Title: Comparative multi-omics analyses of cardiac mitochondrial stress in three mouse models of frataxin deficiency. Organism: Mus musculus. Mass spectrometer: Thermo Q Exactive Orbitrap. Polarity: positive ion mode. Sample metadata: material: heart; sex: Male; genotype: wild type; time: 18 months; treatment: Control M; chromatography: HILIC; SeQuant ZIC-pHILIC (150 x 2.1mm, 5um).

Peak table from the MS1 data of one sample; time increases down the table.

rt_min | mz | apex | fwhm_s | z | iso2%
2.50 | 178.050 | 3.0e4 | 99 | - | -
2.52 | 104.107 | 3.7e5 | 39 | - | -
2.52 | 418.265 | 8.5e4 | 12 | - | -
2.52 | 277.105 | 7.1e4 | 9 | - | -
2.52 | 186.113 | 6.8e4 | 21 | - | -
2.52 | 246.243 | 6.5e4 | 16 | - | -
2.52 | 348.326 | 5.5e4 | 30 | - | -
2.52 | 152.107 | 3.5e4 | 36 | - | -
2.52 | 178.986 | 2.8e4 | 36 | - | -
2.52 | 196.097 | 2.7e4 | 5 | - | -
2.55 | 416.337 | 1.6e5 | 22 | - | -
2.55 | 323.170 | 6.3e4 | 9 | - | -
2.55 | 368.228 | 5.8e4 | 12 | - | -
2.55 | 340.197 | 3.9e4 | 13 | - | -
2.55 | 190.144 | 3.6e4 | 17 | - | -
2.55 | 140.070 | 3.3e4 | 22 | - | -
2.55 | 148.076 | 3.0e4 | 6 | - | -
2.55 | 238.165 | 2.7e4 | 12 | - | -
2.57 | 414.322 | 3.9e5 | 21 | 1 | -
2.57 | 611.185 | 2.9e4 | 36 | - | -
2.59 | 129.102 | 1.5e5 | 34 | - | -
2.59 | 260.095 | 5.9e4 | 8 | - | -
2.59 | 146.097 | 4.2e4 | 6 | - | -
2.59 | 89.073 | 3.6e4 | 9 | - | -
2.61 | 174.149 | 2.7e5 | 12 | - | -
2.61 | 173.129 | 1.6e5 | 9 | - | -
2.61 | 164.107 | 9.6e4 | 14 | - | -
2.61 | 160.097 | 9.6e4 | 12 | - | -
2.61 | 214.141 | 5.1e4 | 13 | - | -
2.61 | 379.194 | 3.2e4 | 12 | - | -
2.63 | 340.248 | 3.0e5 | 16 | 1 | -
2.63 | 374.238 | 1.1e5 | 10 | - | -
2.63 | 410.290 | 1.0e5 | 19 | - | -
2.63 | 294.191 | 8.0e4 | 12 | - | -
2.63 | 543.146 | 2.8e4 | 12 | - | -
2.65 | 234.206 | 8.9e4 | 13 | - | -
2.65 | 330.264 | 6.6e4 | 18 | - | -
2.65 | 331.205 | 6.1e4 | 12 | - | -
2.65 | 180.102 | 4.9e4 | 19 | - | -
2.68 | 233.129 | 4.0e4 | 10 | - | -
2.68 | 468.211 | 3.0e4 | 5 | - | -
2.72 | 124.076 | 1.5e5 | 12 | - | -
2.72 | 335.168 | 9.0e4 | 9 | - | -
2.72 | 233.079 | 7.8e4 | 7 | - | -
2.72 | 313.186 | 6.5e4 | 9 | - | -
2.72 | 320.295 | 6.1e4 | 26 | - | -
2.72 | 101.107 | 5.0e4 | 160 | - | -
2.72 | 328.248 | 4.8e4 | 16 | - | -
2.72 | 133.086 | 4.6e4 | 10 | - | -
2.72 | 153.139 | 4.1e4 | 147 | - | -
2.72 | 215.125 | 3.4e4 | 109 | - | -
2.72 | 182.129 | 3.3e4 | 17 | - | -
2.72 | 142.050 | 3.1e4 | 182 | - | -
2.72 | 411.294 | 2.8e4 | 13 | - | -
2.72 | 324.202 | 2.7e4 | 8 | - | -
2.74 | 330.212 | 7.8e4 | 10 | - | -
2.74 | 220.118 | 6.3e4 | 14 | - | -
2.74 | 141.102 | 6.2e4 | 12 | - | -
2.74 | 338.231 | 4.4e4 | 14 | - | -
2.74 | 358.243 | 4.1e4 | 10 | - | -
2.74 | 232.986 | 4.0e4 | 7 | - | -
2.74 | 185.129 | 3.6e4 | 13 | - | -
2.74 | 137.108 | 3.1e4 | 12 | - | -
2.74 | 177.112 | 3.1e4 | 22 | - | -
2.74 | 89.060 | 2.8e4 | 12 | - | -
2.76 | 206.102 | 1.2e5 | 9 | - | -
2.76 | 204.106 | 6.8e4 | 8 | - | -
2.76 | 174.113 | 3.8e4 | 46 | - | -
2.76 | 153.102 | 3.2e4 | 29 | - | -
2.78 | 178.090 | 6.7e4 | 8 | - | -
2.78 | 204.123 | 4.3e4 | 44 | - | -
2.78 | 456.332 | 3.5e4 | 26 | - | -
2.81 | 138.091 | 2.8e5 | 10 | 1 | -
2.81 | 344.228 | 1.0e5 | 12 | - | -
2.81 | 172.097 | 1.0e5 | 42 | - | -
2.81 | 244.035 | 9.7e4 | 8 | - | -
2.81 | 232.044 | 5.4e4 | 8 | - | -
2.81 | 216.123 | 3.6e4 | 22 | - | -
2.81 | 182.093 | 3.5e4 | 12 | - | -
2.81 | 191.082 | 2.9e4 | 147 | - | -
2.83 | 254.115 | 1.0e5 | 9 | - | -
2.83 | 203.008 | 7.3e4 | 8 | - | -
2.83 | 262.111 | 3.7e4 | 7 | - | -
2.83 | 74.071 | 3.3e4 | 17 | - | -
2.83 | 424.185 | 3.0e4 | 5 | - | -
2.83 | 271.152 | 2.8e4 | 14 | - | -
2.83 | 152.022 | 2.8e4 | 14 | - | -
2.85 | 176.128 | 1.3e5 | 9 | - | -
2.87 | 238.111 | 1.4e5 | 7 | - | -
2.87 | 179.118 | 8.8e4 | 12 | - | -
2.87 | 189.073 | 5.6e4 | 7 | - | -
2.87 | 132.011 | 4.7e4 | 9 | - | -
2.87 | 374.290 | 3.4e4 | 16 | - | -
2.87 | 211.112 | 3.2e4 | 5 | - | -
2.87 | 370.259 | 3.0e4 | 16 | - | -
2.87 | 359.135 | 2.9e4 | 8 | - | -
2.87 | 178.086 | 2.8e4 | 76 | - | -
2.89 | 302.233 | 1.6e5 | 12 | 1 | -
2.89 | 291.141 | 8.7e4 | 9 | - | -
2.89 | 227.175 | 4.5e4 | 9 | - | -
